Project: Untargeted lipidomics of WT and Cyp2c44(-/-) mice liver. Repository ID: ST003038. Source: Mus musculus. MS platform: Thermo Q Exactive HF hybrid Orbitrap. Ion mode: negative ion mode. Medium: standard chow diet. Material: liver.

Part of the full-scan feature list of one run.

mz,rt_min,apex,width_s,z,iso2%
999.9705,9.67,9.0e4,15,1,-
575.5779,9.67,8.4e4,6,-,-
703.6956,9.67,7.7e4,6,-,-
873.8664,9.69,8.2e5,5,1,22
1463.9974,9.69,5.1e5,5,1,49
1437.9831,9.69,3.2e5,5,1,-
1302.9636,9.69,3.1e5,5,1,40
680.6568,9.69,2.9e5,5,-,-
691.6978,9.69,2.7e5,10,1,14
1411.9668,9.69,2.6e5,6,-,-
829.8398,9.69,2.5e5,9,1,20
591.6089,9.69,1.4e5,11,1,-
803.5656,9.69,1.2e5,23,-,-
1328.9797,9.69,1.1e5,4,-,-
1413.9708,9.69,8.7e4,4,-,-
790.5408,9.72,2.3e5,20,-,-
887.8836,9.72,1.8e5,9,1,-
1201.8673,9.72,1.0e5,5,2,-
764.5216,9.72,8.1e4,17,-,-
1188.8595,9.72,7.9e4,5,2,-
722.6679,9.74,6.6e5,5,1,14
1504.0269,9.74,5.9e5,6,1,47
889.8590,9.74,3.8e5,5,1,-
725.9971,9.74,2.9e5,6,-,-
739.0051,9.74,1.6e5,9,-,-
841.8401,9.74,1.4e5,6,1,-
705.7135,9.74,1.3e5,9,1,-
363.2494,9.74,8.4e4,9,-,-
1452.1656,9.74,8.1e4,7,-,-
1399.9664,9.76,3.4e5,5,1,-
857.8713,9.76,3.2e5,5,1,-
943.9460,9.76,2.8e5,6,1,24
941.9297,9.76,2.1e5,8,1,-
973.9564,9.76,1.2e5,9,1,-
959.9380,9.76,1.1e5,10,1,-
619.6401,9.78,2.2e5,10,1,12
957.9628,9.78,2.2e5,4,1,-
1467.0179,9.78,2.0e5,6,1,-
955.9450,9.78,1.8e5,5,1,-
1439.9991,9.78,1.5e5,5,1,48
763.5127,9.78,1.4e5,22,-,-
1013.9900,9.78,1.1e5,10,1,-
834.5295,9.78,8.3e4,17,-,-
605.6248,9.78,7.8e4,9,1,-
915.9144,9.80,3.3e5,7,1,-
1330.9958,9.80,1.9e5,5,1,43
633.6558,9.80,1.7e5,11,1,-
871.8883,9.80,7.8e4,9,-,-
1429.0015,9.84,7.8e5,6,1,-
713.4954,9.84,2.5e5,5,2,-
726.5024,9.84,2.2e5,6,2,-
739.5107,9.84,1.8e5,6,2,-
1178.8756,9.84,1.1e5,4,-,-
1165.8683,9.84,1.0e5,4,1,-
1177.8700,9.84,9.2e4,6,-,-
973.7520,9.84,7.9e4,5,-,-
885.9023,9.87,5.0e5,5,1,23
1401.9823,9.87,4.2e5,5,1,-
947.7365,9.87,1.5e5,5,1,-
1306.9949,9.87,1.3e5,6,1,43
733.7453,9.87,1.2e5,11,1,16
931.9055,9.87,1.0e5,5,-,-
700.4876,9.87,8.9e4,5,-,-
985.9938,9.88,1.2e5,7,1,22
719.7295,9.88,1.2e5,12,-,-
899.9200,9.88,1.0e5,3,1,-
1000.0108,9.88,9.4e4,4,1,-
957.9614,9.90,1.6e5,5,1,22
1403.9970,9.92,5.4e5,5,1,43
1431.0167,9.92,2.0e5,5,1,16
1002.8507,9.92,8.5e4,4,-,-
701.4953,9.93,1.7e5,4,2,-
714.5041,9.93,1.1e5,12,2,-
976.8350,9.93,1.1e5,4,1,-
925.7515,9.95,8.1e4,5,1,-
949.7518,9.96,1.2e5,4,1,-
899.7365,9.96,9.8e4,4,1,24
1095.9068,9.99,1.5e5,5,1,-
927.9494,9.99,2.0e5,6,1,29
1069.8911,10.00,3.1e5,4,1,26
661.6874,10.00,2.3e5,5,1,13
775.7924,10.00,1.1e5,7,1,17
761.7766,10.00,9.6e4,9,1,-
405.3018,10.01,7.6e5,13,1,4
675.7028,10.01,1.8e5,4,1,14
1000.0092,10.01,1.1e5,3,1,24
928.8361,10.02,1.1e5,4,1,-
902.8203,10.02,8.1e4,4,1,-
1004.8665,10.04,1.5e5,4,1,28
1083.9068,10.04,7.9e4,3,-,-
1123.9379,10.07,1.1e5,5,1,-
901.7520,10.07,1.4e5,4,1,-
1097.9222,10.12,5.1e5,4,1,29
969.9962,10.12,1.1e5,8,1,-
930.8512,10.13,5.1e5,4,1,25
703.7343,10.13,2.6e5,5,1,14
717.7500,10.13,1.8e5,5,1,17
956.8664,10.13,1.6e5,4,1,-
904.8357,10.15,4.8e5,4,1,26
1111.9384,10.15,1.2e5,4,1,23
731.7659,10.15,8.4e4,11,1,-
1012.0434,10.16,1.1e5,10,1,-
903.7674,10.18,1.0e5,4,1,23
918.8513,10.20,1.0e5,5,1,23
1125.9541,10.21,2.0e5,5,1,30
1486.1675,10.22,1.6e5,4,1,60
958.8822,10.24,3.2e5,5,1,-
932.8669,10.24,1.0e6,4,1,25
745.7817,10.24,2.6e5,7,1,16
759.7972,10.25,1.9e5,12,1,17
946.8825,10.29,1.1e5,7,1,29
1554.2306,10.33,1.6e5,5,1,64
773.8129,10.33,8.4e4,11,1,-
960.8981,10.34,3.8e5,5,1,26
833.8347,10.34,9.5e4,10,1,19
787.8287,10.35,3.0e5,10,1,16
801.8446,10.35,1.9e5,12,1,18
815.8601,10.45,7.9e4,12,1,-
829.8760,10.47,2.3e5,11,1,18
875.8817,10.47,9.0e4,11,1,20
843.8915,10.49,1.6e5,12,1,21
889.8972,10.49,8.0e4,8,1,20
871.9226,10.56,1.8e5,11,1,21
917.9289,10.56,8.2e4,12,1,-
885.9387,10.59,1.2e5,13,1,22
202.9516,10.62,1.2e5,29,-,-
214.9694,10.65,4.3e5,30,-,-
913.9697,10.67,1.4e5,12,1,26
927.9857,10.69,9.1e4,13,1,26
956.0163,10.79,9.5e4,12,1,27
802.5620,11.01,7.8e5,90,1,-
826.5621,11.01,3.1e5,92,1,-
714.5092,11.01,1.4e5,88,1,-
762.5094,11.02,8.0e5,91,1,26
885.5516,11.02,5.9e5,92,1,18
790.5406,11.02,5.5e5,92,1,-
766.5406,11.02,5.3e5,94,-,-
804.5763,11.02,4.0e5,93,1,14
850.5620,11.02,3.8e5,92,1,27
830.5934,11.02,3.1e5,92,1,27
854.5933,11.02,2.2e5,90,1,-
788.5237,11.02,1.9e5,90,1,-
878.5934,11.02,1.7e5,91,-,-
738.5094,11.02,1.5e5,91,1,-
831.6615,11.02,1.4e5,98,-,-
768.5493,11.02,9.0e4,91,1,-
879.5968,11.08,9.7e4,86,-,-
742.5407,11.12,1.6e5,94,-,-
810.5307,11.14,1.0e5,97,-,-
792.5416,11.16,9.4e4,76,-,-
767.5440,11.18,2.7e5,93,-,-
859.6923,11.18,1.1e5,103,-,-
201.9763,11.63,1.0e5,107,-,-
201.8025,11.72,1.7e5,75,-,-
283.1922,11.84,2.5e5,104,-,-
428.1885,11.84,8.9e4,47,-,-
327.1461,11.84,7.6e4,126,-,-
313.1668,11.90,8.8e4,130,-,-
299.1873,11.94,9.6e4,114,-,-
261.0983,11.98,8.2e4,135,-,-
231.9320,11.99,4.6e5,115,-,-
245.1034,12.04,2.4e5,118,-,-
259.0827,12.04,9.8e4,128,-,-
269.1763,12.04,7.6e4,121,-,-
255.0880,12.06,1.1e5,149,-,-
243.0877,12.06,1.1e5,134,-,-
248.9747,12.08,1.8e5,14,-,-
270.9569,12.08,7.9e4,15,-,-
259.1190,12.10,2.9e5,118,-,-
238.9322,12.14,1.6e5,10,-,-
306.9202,12.16,2.4e5,10,-,-
374.9075,12.16,1.9e5,9,-,-
442.8949,12.16,1.6e5,9,-,-
510.8822,12.16,1.4e5,9,-,-
578.8695,12.16,1.2e5,8,-,-
526.8560,12.16,1.1e5,9,-,-
594.8430,12.16,1.0e5,8,-,-
458.8688,12.16,1.0e5,9,-,-
646.8572,12.16,9.5e4,8,-,-
662.8309,12.16,8.2e4,9,-,-
308.9173,12.16,7.8e4,10,-,-
452.9237,12.18,1.1e6,7,1,-
520.9110,12.18,7.5e5,7,1,-
468.8974,12.18,6.9e5,7,-,-
332.9229,12.18,6.8e5,7,-,-
588.8982,12.18,5.9e5,7,-,-
536.8851,12.18,5.5e5,7,-,-
604.8722,12.18,4.3e5,7,-,-
656.8858,12.18,3.6e5,7,-,-
672.8598,12.18,3.5e5,7,-,-
740.8479,12.18,2.7e5,6,-,-
724.8739,12.18,2.5e5,6,-,-
808.8355,12.18,2.1e5,6,-,-
552.8592,12.18,1.8e5,7,-,-
484.8715,12.18,1.7e5,7,-,-
620.8461,12.18,1.6e5,7,-,-
792.8615,12.18,1.5e5,6,-,-
416.8843,12.18,1.4e5,7,3,-
688.8339,12.18,1.4e5,7,-,-
756.8218,12.18,1.4e5,7,-,-
876.8229,12.18,1.2e5,6,-,-
348.8968,12.18,1.0e5,7,-,-
824.8097,12.18,9.9e4,7,-,-
860.8491,12.18,8.5e4,6,-,-
714.8442,12.18,8.5e4,5,-,-
944.8103,12.18,8.3e4,5,-,-
400.9101,12.21,6.1e5,7,-,-
264.9348,12.21,3.8e5,9,-,-
331.1409,12.21,2.3e5,83,1,-
317.1251,12.23,3.1e5,155,1,-
345.1565,12.23,2.3e5,94,1,-
419.1936,12.23,2.1e5,22,1,-
403.1984,12.23,2.1e5,27,1,-
329.1617,12.23,1.9e5,72,1,-
359.1723,12.23,1.8e5,86,1,-
477.2352,12.23,1.7e5,19,1,-
315.1461,12.23,1.7e5,108,-,-
317.1614,12.23,1.6e5,62,-,-
433.2090,12.23,1.5e5,19,1,-
461.2406,12.23,1.5e5,19,1,-
373.1878,12.23,1.5e5,47,-,-
431.1931,12.23,1.4e5,28,1,-
375.2035,12.23,1.4e5,21,-,-
447.2248,12.23,1.4e5,18,-,-
417.1779,12.23,1.4e5,27,-,-
299.1147,12.23,1.4e5,102,-,-
475.2193,12.23,1.4e5,20,1,-
391.1988,12.23,1.3e5,19,-,-
347.1359,12.23,1.3e5,26,-,-
403.1621,12.23,1.2e5,28,-,-
343.1409,12.23,1.2e5,84,-,-
275.1141,12.23,1.2e5,120,-,-
505.2665,12.23,1.2e5,18,-,-
357.1568,12.23,1.1e5,74,-,-
445.2089,12.23,1.1e5,26,-,-
415.1985,12.23,1.1e5,30,-,-
435.1885,12.23,1.1e5,22,-,-
347.1722,12.23,1.1e5,105,-,-
343.1771,12.23,1.0e5,85,-,-
377.2738,12.23,1.0e5,8,-,-
449.2405,12.23,1.0e5,15,-,-
331.1773,12.23,1.0e5,97,-,-
449.2045,12.23,1.0e5,20,-,-
491.2145,12.23,9.9e4,23,-,-
433.2453,12.23,9.7e4,17,-,-
313.1307,12.23,9.6e4,122,-,-
377.1830,12.23,9.5e4,21,-,-
315.1098,12.23,9.2e4,108,-,-
435.2248,12.23,9.2e4,18,-,-
419.2299,12.23,9.2e4,24,-,-
463.2201,12.23,9.1e4,23,-,-
519.2817,12.23,8.9e4,15,-,-
535.2772,12.23,8.8e4,19,-,-
405.2145,12.23,8.6e4,22,-,-
491.2511,12.23,8.2e4,20,-,-
477.2712,12.23,8.2e4,14,-,-
363.1678,12.23,8.1e4,31,-,-
563.3080,12.23,8.1e4,14,-,-
385.1879,12.23,8.0e4,95,-,-
475.2557,12.23,7.9e4,18,-,-
473.2399,12.23,7.9e4,20,-,-
429.2138,12.23,7.9e4,40,-,-
433.1727,12.23,7.8e4,31,-,-
885.5516,12.25,3.4e5,14,1,20
231.0878,12.25,2.9e5,78,1,-
273.0985,12.25,2.5e5,104,-,-
375.1672,12.25,2.2e5,37,1,-
287.1144,12.25,2.0e5,92,-,-
361.1517,12.25,1.9e5,32,1,-
387.2036,12.25,1.8e5,21,-,-
389.1830,12.25,1.7e5,29,1,-
301.1303,12.25,1.5e5,124,-,-
333.1204,12.25,1.5e5,25,-,-
431.2295,12.25,1.4e5,19,-,-
283.1195,12.25,1.3e5,60,-,-
373.1515,12.25,1.3e5,62,-,-
401.1827,12.25,1.2e5,42,-,-
391.1627,12.25,1.2e5,29,-,-
489.2714,12.25,1.2e5,15,-,-
275.1505,12.25,1.2e5,28,-,-
459.2246,12.25,1.2e5,24,-,-
445.2454,12.25,1.2e5,19,-,-
447.1881,12.25,1.2e5,28,-,-
333.1567,12.25,1.1e5,93,-,-
489.2352,12.25,1.1e5,22,-,-
213.0385,12.25,1.0e5,19,-,-
405.1782,12.25,1.0e5,25,-,-
521.2615,12.25,9.9e4,17,-,-
371.1723,12.25,9.7e4,64,-,-
533.2613,12.25,9.6e4,20,-,-
461.2040,12.25,9.5e4,23,-,-
517.2661,12.25,9.4e4,17,-,-
505.2306,12.25,9.3e4,24,-,-
329.1254,12.25,9.2e4,106,-,-
503.2509,12.25,9.0e4,22,-,-
359.1360,12.25,8.6e4,96,-,-
389.2195,12.25,8.1e4,25,-,-
519.2459,12.25,7.9e4,20,-,-
415.2348,12.25,7.9e4,26,-,-
549.2562,12.25,7.6e4,22,-,-
834.5308,12.27,3.3e5,14,1,20
810.5308,12.27,2.4e5,13,1,-
387.1673,12.27,1.3e5,38,-,-
247.0827,12.27,9.7e4,84,-,-
303.1096,12.29,1.7e5,114,-,-
389.1457,12.29,8.2e4,81,-,-
223.0464,12.35,7.8e4,28,-,-
545.2231,12.38,9.2e4,148,1,-
213.0176,12.53,7.6e4,127,-,-
291.0341,12.55,1.8e5,56,-,-
443.1546,12.55,1.3e5,135,-,-
459.1497,12.55,1.1e5,135,1,-
501.1965,12.57,1.1e5,140,-,-
487.1809,12.57,9.9e4,149,-,-
415.1234,12.57,8.3e4,134,-,-
401.1075,12.61,1.2e5,130,1,-
826.5622,12.83,1.4e5,44,-,-
212.9114,13.33,1.2e5,53,-,-
371.0970,14.04,9.1e4,127,-,-
200.1198,14.07,1.1e5,106,-,-
385.1129,14.08,8.9e4,131,-,-
225.0134,14.20,2.2e5,115,-,-
429.1388,14.39,1.1e5,133,-,-
